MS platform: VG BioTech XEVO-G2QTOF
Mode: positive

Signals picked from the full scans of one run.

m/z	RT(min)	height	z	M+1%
163.033	8.41	1.2e2	-	-
131.533	8.41	1.6e2	-	-
160.097	8.41	1.5e2	-	-
163.039	8.41	1.7e2	-	-
130.053	8.41	1.3e2	-	-
158.002	8.41	1.0e2	-	-
147.929	8.43	1.3e2	-	-
281.243	8.43	2.8e2	-	-
297.241	8.43	2.8e2	-	-
295.227	8.43	1.9e2	-	-
169.978	8.43	1.2e2	-	-
158.962	8.44	3.5e2	-	-
139.986	8.44	3.0e2	-	-
279.232	8.44	2.9e2	-	-
182.960	8.44	2.2e2	-	-
149.929	8.44	2.0e2	-	-
186.957	8.45	1.4e2	-	-
147.926	8.45	1.1e2	-	-
130.050	8.45	2.2e2	-	-
223.983	8.45	1.4e2	-	-
281.249	8.46	2.0e2	-	-
297.246	8.46	1.4e2	-	-
199.170	8.47	1.5e2	-	-
188.958	8.47	1.3e2	-	-
251.138	8.47	1.2e2	-	-
132.532	8.47	1.1e2	-	-
224.168	8.48	1.8e2	-	-
94.046	8.48	1.2e2	-	-
182.982	8.48	1.1e2	-	-
335.196	8.48	1.5e2	-	-
90.504	8.49	3.3e2	-	-
110.021	8.49	3.0e2	-	-
91.503	8.49	1.7e2	-	-
295.231	8.49	1.4e2	-	-
171.149	8.49	1.1e2	-	-
111.519	8.49	2.5e2	-	-
113.014	8.49	1.8e2	-	-
147.930	8.49	1.6e2	-	-
149.933	8.49	1.5e2	-	-
199.173	8.50	1.7e2	-	-
163.041	8.50	1.4e2	-	-
476.280	8.50	1.1e2	-	-
518.314	8.50	1.8e2	-	-
142.123	8.50	1.5e2	-	-
223.984	8.50	1.4e2	-	-
213.150	8.51	2.2e2	-	-
251.195	8.51	1.4e2	-	-
213.180	8.51	1.0e2	-	-
518.326	8.52	2.9e2	-	-
90.508	8.52	2.3e2	-	-
112.517	8.52	1.6e2	-	-
156.988	8.52	1.5e2	-	-
171.148	8.52	1.2e2	-	-
112.520	8.53	2.1e2	-	-
195.994	8.53	1.1e2	-	-
335.198	8.53	2.2e2	-	-
148.059	8.53	1.9e2	-	-
156.991	8.53	1.9e2	-	-
213.148	8.53	1.2e2	-	-
564.413	8.54	1.3e2	-	-
169.978	8.55	1.1e2	-	-
564.404	8.55	1.1e2	-	-
139.987	8.58	3.6e2	-	-
102.034	8.58	2.2e2	-	-
297.241	8.58	1.9e2	-	-
163.035	8.58	1.8e2	-	-
149.931	8.58	1.6e2	-	-
223.988	8.58	1.5e2	-	-
158.958	8.58	2.8e2	-	-
110.019	8.59	3.5e2	-	-
279.232	8.59	3.4e2	-	-
147.933	8.59	1.4e2	-	-
148.061	8.59	1.4e2	-	-
295.224	8.60	2.1e2	-	-
149.936	8.61	1.1e2	-	-
186.980	8.61	2.9e2	-	-
113.015	8.61	1.4e2	-	-
111.522	8.62	2.2e2	-	-
130.046	8.62	1.8e2	-	-
165.983	8.62	1.6e2	-	-
113.017	8.63	2.2e2	-	-
295.231	8.63	1.8e2	-	-
279.226	8.63	1.7e2	-	-
353.205	8.63	1.3e2	-	-
142.124	8.63	1.1e2	-	-
90.503	8.63	1.8e2	-	-
128.950	8.63	1.2e2	-	-
188.958	8.64	1.7e2	-	-
140.997	8.64	1.1e2	-	-
188.953	8.65	1.6e2	-	-
165.981	8.65	1.4e2	-	-
112.516	8.65	1.5e2	-	-
182.959	8.65	1.6e2	-	-
223.986	8.66	1.4e2	-	-
184.989	8.67	3.0e2	-	-
279.238	8.67	1.5e2	-	-
564.403	8.67	1.0e2	-	-
169.975	8.67	1.8e2	-	-
130.051	8.67	1.5e2	-	-
165.985	8.67	1.4e2	-	-
112.520	8.67	1.3e2	-	-
171.148	8.67	1.0e2	-	-
284.911	8.68	1.2e2	-	-
295.231	8.68	1.2e2	-	-
151.035	8.68	1.2e2	-	-
156.991	8.68	1.6e2	-	-
279.231	8.69	2.3e2	-	-
186.985	8.69	2.0e2	-	-
182.987	8.69	1.2e2	-	-
178.987	8.69	1.2e2	-	-
140.995	8.69	1.2e2	-	-
297.241	8.69	2.3e2	-	-
227.197	8.69	2.0e2	-	-
186.957	8.69	1.2e2	-	-
158.000	8.69	1.1e2	-	-
156.989	8.70	2.0e2	-	-
335.195	8.70	1.2e2	-	-
113.016	8.70	2.9e2	-	-
149.931	8.70	1.4e2	-	-
329.255	8.71	1.1e2	-	-
297.233	8.72	1.4e2	-	-
195.995	8.72	2.0e2	-	-
142.121	8.75	1.6e2	-	-
99.512	8.75	1.2e2	-	-
251.139	8.75	1.1e2	-	-
112.516	8.77	1.8e2	-	-
415.267	8.77	3.4e2	-	-
112.519	8.77	2.1e2	-	-
188.960	8.77	1.7e2	-	-
176.090	8.77	1.3e2	-	-
131.532	8.78	1.7e2	-	-
397.251	8.78	1.6e2	-	-
153.129	8.78	1.3e2	-	-
449.101	8.78	1.3e2	-	-
190.959	8.78	1.2e2	-	-
147.932	8.79	1.6e2	-	-
227.194	8.80	1.2e2	-	-
163.038	8.80	2.8e2	-	-
140.996	8.80	1.4e2	-	-
90.507	8.80	3.1e2	-	-
297.241	8.80	2.1e2	-	-
224.167	8.81	3.1e2	-	-
186.980	8.81	3.0e2	-	-
141.981	8.81	2.2e2	-	-
223.987	8.81	1.8e2	-	-
154.990	8.81	1.2e2	-	-
279.222	8.81	1.2e2	-	-
130.049	8.82	1.8e2	-	-
171.152	8.82	1.1e2	-	-
190.959	8.82	1.2e2	-	-
279.236	8.82	2.8e2	-	-
142.123	8.82	1.2e2	-	-
149.928	8.83	1.2e2	-	-
165.983	8.83	1.1e2	-	-
284.907	8.84	1.2e2	-	-
141.985	8.84	1.7e2	-	-
182.958	8.85	1.1e2	-	-
281.248	8.86	2.0e2	-	-
163.040	8.86	1.6e2	-	-
223.987	8.86	1.5e2	-	-
251.142	8.86	1.3e2	-	-
224.167	8.88	2.4e2	-	-
130.964	8.88	1.4e2	-	-
225.184	8.88	1.2e2	-	-
158.964	8.88	3.0e2	-	-
182.982	8.88	1.3e2	-	-
158.981	8.88	1.2e2	-	-
113.017	8.88	2.7e2	-	-
112.518	8.88	2.5e2	-	-
335.196	8.89	1.2e2	-	-
279.226	8.89	2.8e2	-	-
91.504	8.89	1.2e2	-	-
160.099	8.90	1.5e2	-	-
182.962	8.90	1.1e2	-	-
156.988	8.90	1.7e2	-	-
223.983	8.90	1.3e2	-	-
140.995	8.90	1.2e2	-	-
277.214	8.92	3.0e2	-	-
110.021	8.92	2.2e2	-	-
158.960	8.93	2.4e2	-	-
165.982	8.93	1.4e2	-	-
143.958	8.93	1.2e2	-	-
89.506	8.94	1.8e2	-	-
153.125	8.94	1.9e2	-	-
199.176	8.94	1.7e2	-	-
91.504	8.94	1.9e2	-	-
141.980	8.94	1.4e2	-	-
279.225	8.95	1.7e2	-	-
102.036	8.95	1.4e2	-	-
188.957	8.95	1.4e2	-	-
195.991	8.95	1.2e2	-	-
223.987	8.96	2.1e2	-	-
171.151	8.96	1.5e2	-	-
101.070	8.96	1.0e2	-	-
353.216	8.96	1.0e2	-	-
94.045	8.96	1.6e2	-	-
176.089	8.96	1.1e2	-	-
131.534	8.96	1.7e2	-	-
186.953	8.96	1.1e2	-	-
131.532	8.97	1.6e2	-	-
199.168	8.97	1.2e2	-	-
279.232	8.98	3.2e2	-	-
140.998	8.98	2.1e2	-	-
251.140	8.98	2.0e2	-	-
141.984	8.99	1.9e2	-	-
195.995	9.00	1.7e2	-	-
147.930	9.00	1.6e2	-	-
156.992	9.00	1.5e2	-	-
140.994	9.00	1.7e2	-	-
224.159	9.00	1.1e2	-	-
182.959	9.01	1.1e2	-	-
151.035	9.01	1.3e2	-	-
113.016	9.02	2.3e2	-	-
147.928	9.02	1.7e2	-	-
131.534	9.03	1.3e2	-	-
163.036	9.04	2.1e2	-	-
224.163	9.04	2.7e2	1	22
190.960	9.04	1.3e2	-	-
130.052	9.04	1.2e2	-	-
255.227	9.04	1.2e2	-	-
335.203	9.05	1.9e2	-	-
213.183	9.05	1.2e2	-	-
284.325	9.05	1.1e2	-	-
182.983	9.05	1.5e2	-	-
142.991	9.05	1.1e2	-	-
156.991	9.05	1.9e2	-	-
251.195	9.05	1.1e2	-	-
158.960	9.06	2.4e2	-	-
149.929	9.06	2.0e2	-	-
297.234	9.06	1.5e2	-	-
223.988	9.06	1.4e2	-	-
109.521	9.06	1.1e2	-	-
140.997	9.07	1.7e2	-	-
112.518	9.10	2.3e2	-	-
94.044	9.10	1.4e2	-	-
115.965	9.10	1.0e2	-	-
227.201	9.10	1.2e2	-	-
142.123	9.10	1.9e2	-	-
223.991	9.10	1.7e2	-	-
102.033	9.10	1.4e2	-	-
251.138	9.10	1.1e2	-	-
279.233	9.11	3.2e2	-	-
112.519	9.11	2.5e2	-	-
91.503	9.11	2.4e2	-	-
141.982	9.12	2.1e2	-	-
160.096	9.12	1.2e2	-	-
113.017	9.12	2.6e2	-	-
284.329	9.13	1.5e2	-	-
147.933	9.13	1.4e2	-	-
114.015	9.13	1.2e2	-	-
188.956	9.14	1.9e2	-	-
141.986	9.14	1.1e2	-	-
224.157	9.14	1.4e2	-	-
281.248	9.14	2.2e2	-	-
199.167	9.14	1.4e2	-	-
99.512	9.14	1.2e2	-	-
182.987	9.15	1.5e2	-	-
200.200	9.15	2.8e2	-	-
223.987	9.15	1.8e2	-	-
335.199	9.15	1.4e2	-	-
140.993	9.16	1.7e2	-	-
251.134	9.16	1.6e2	-	-
190.960	9.16	1.3e2	-	-
163.037	9.16	1.9e2	-	-
149.930	9.16	1.7e2	-	-
520.327	9.16	2.3e2	-	-
195.991	9.16	1.2e2	-	-
241.215	9.16	1.2e2	-	-
147.929	9.16	1.1e2	-	-
200.202	9.17	1.7e2	-	-
91.506	9.17	1.9e2	-	-
279.228	9.17	2.1e2	-	-
158.962	9.18	2.0e2	-	-
284.913	9.18	1.1e2	-	-
112.517	9.19	1.7e2	-	-
281.239	9.19	1.4e2	-	-
111.521	9.19	3.7e2	-	-
186.981	9.19	2.4e2	-	-
148.060	9.19	1.2e2	-	-
182.983	9.19	1.1e2	-	-
281.249	9.20	2.4e2	-	-
213.185	9.20	1.6e2	-	-
94.043	9.20	1.3e2	-	-
158.957	9.20	1.2e2	-	-
297.243	9.21	1.4e2	-	-
91.501	9.21	2.1e2	-	-
227.201	9.21	1.1e2	-	-
279.237	9.22	1.3e2	-	-
223.990	9.23	2.0e2	-	-
112.516	9.23	1.4e2	-	-
132.532	9.23	1.1e2	-	-
147.929	9.23	1.2e2	-	-
139.984	9.25	2.1e2	-	-
141.982	9.25	1.8e2	-	-
279.229	9.25	1.8e2	-	-
255.229	9.25	1.4e2	-	-
182.962	9.27	1.4e2	-	-
329.249	9.27	1.1e2	-	-
478.296	9.27	3.2e2	-	-
139.991	9.28	2.6e2	-	-
130.051	9.28	1.5e2	-	-
478.282	9.28	2.3e2	-	-
182.984	9.28	1.3e2	-	-
151.036	9.28	1.3e2	-	-
101.070	9.28	1.2e2	-	-
190.954	9.28	1.1e2	-	-
158.959	9.29	1.5e2	-	-
255.235	9.29	2.3e2	-	-
224.167	9.29	1.8e2	-	-
279.236	9.29	1.7e2	-	-
90.512	9.29	1.6e2	-	-
449.113	9.29	1.0e2	-	-
251.138	9.30	1.5e2	-	-
182.961	9.31	1.1e2	-	-
326.381	9.31	1.0e2	-	-
131.533	9.31	1.9e2	-	-
158.963	9.31	1.8e2	-	-
113.019	9.31	1.7e2	-	-
130.051	9.31	1.4e2	-	-
140.991	9.31	1.2e2	-	-
478.288	9.32	1.5e2	-	-
148.060	9.32	1.3e2	-	-
251.134	9.32	1.1e2	-	-
167.998	9.33	1.4e2	-	-
279.233	9.34	2.0e2	-	-
284.910	9.34	1.8e2	-	-
165.985	9.34	1.7e2	-	-
163.039	9.34	1.5e2	-	-
89.506	9.34	1.7e2	-	-
149.927	9.34	1.5e2	-	-
297.244	9.34	1.4e2	-	-
165.981	9.34	1.3e2	-	-
190.957	9.34	1.2e2	-	-
186.978	9.35	3.5e2	-	-
224.163	9.35	2.8e2	-	-
281.244	9.35	2.6e2	-	-
223.990	9.35	1.5e2	-	-
130.046	9.35	1.5e2	-	-
283.263	9.35	1.4e2	-	-
255.234	9.35	1.2e2	-	-
142.989	9.35	1.0e2	-	-
141.985	9.35	1.8e2	-	-
178.989	9.35	1.5e2	-	-
158.963	9.36	2.0e2	-	-
140.995	9.36	1.7e2	-	-
213.185	9.36	1.3e2	-	-
114.016	9.37	1.2e2	-	-
151.036	9.37	1.1e2	-	-
147.930	9.37	1.1e2	-	-
126.972	9.37	1.2e2	-	-
335.198	9.37	1.2e2	-	-
143.954	9.38	1.2e2	-	-
149.931	9.38	1.2e2	-	-
251.141	9.38	1.6e2	-	-
91.501	9.38	1.5e2	-	-
153.124	9.38	1.2e2	-	-
131.533	9.39	2.1e2	-	-
223.985	9.39	1.7e2	-	-
281.241	9.40	1.8e2	-	-
130.050	9.40	1.8e2	-	-
140.991	9.40	1.5e2	-	-
171.144	9.40	1.1e2	-	-
163.039	9.41	2.8e2	-	-
223.989	9.41	1.9e2	-	-
89.507	9.42	1.2e2	-	-
112.518	9.44	2.8e2	-	-
255.228	9.44	2.8e2	-	-
153.130	9.44	2.1e2	-	-
140.996	9.44	1.8e2	-	-
165.983	9.44	1.6e2	-	-
251.136	9.44	1.5e2	-	-
235.170	9.44	1.2e2	-	-
279.232	9.45	2.6e2	-	-
142.122	9.45	1.6e2	-	-
163.042	9.45	1.9e2	-	-
156.990	9.45	1.3e2	-	-
160.985	9.45	1.2e2	-	-
171.150	9.45	1.0e2	-	-
255.231	9.46	2.3e2	-	-
91.503	9.46	2.7e2	-	-
281.245	9.46	1.4e2	-	-
284.914	9.46	1.3e2	-	-
186.982	9.47	3.0e2	-	-
297.245	9.47	1.9e2	-	-
284.909	9.47	1.6e2	-	-
195.996	9.47	1.3e2	-	-
182.963	9.47	1.7e2	-	-
149.928	9.47	1.3e2	-	-
158.959	9.48	1.6e2	-	-
163.035	9.48	1.4e2	-	-
251.134	9.49	1.2e2	-	-
111.519	9.49	3.7e2	-	-
163.039	9.49	1.8e2	-	-
182.981	9.49	1.1e2	-	-
147.932	9.49	1.1e2	-	-
335.199	9.49	1.3e2	-	-
167.998	9.49	1.1e2	-	-
139.988	9.50	3.6e2	-	-
151.037	9.50	1.5e2	-	-
148.060	9.50	1.2e2	-	-
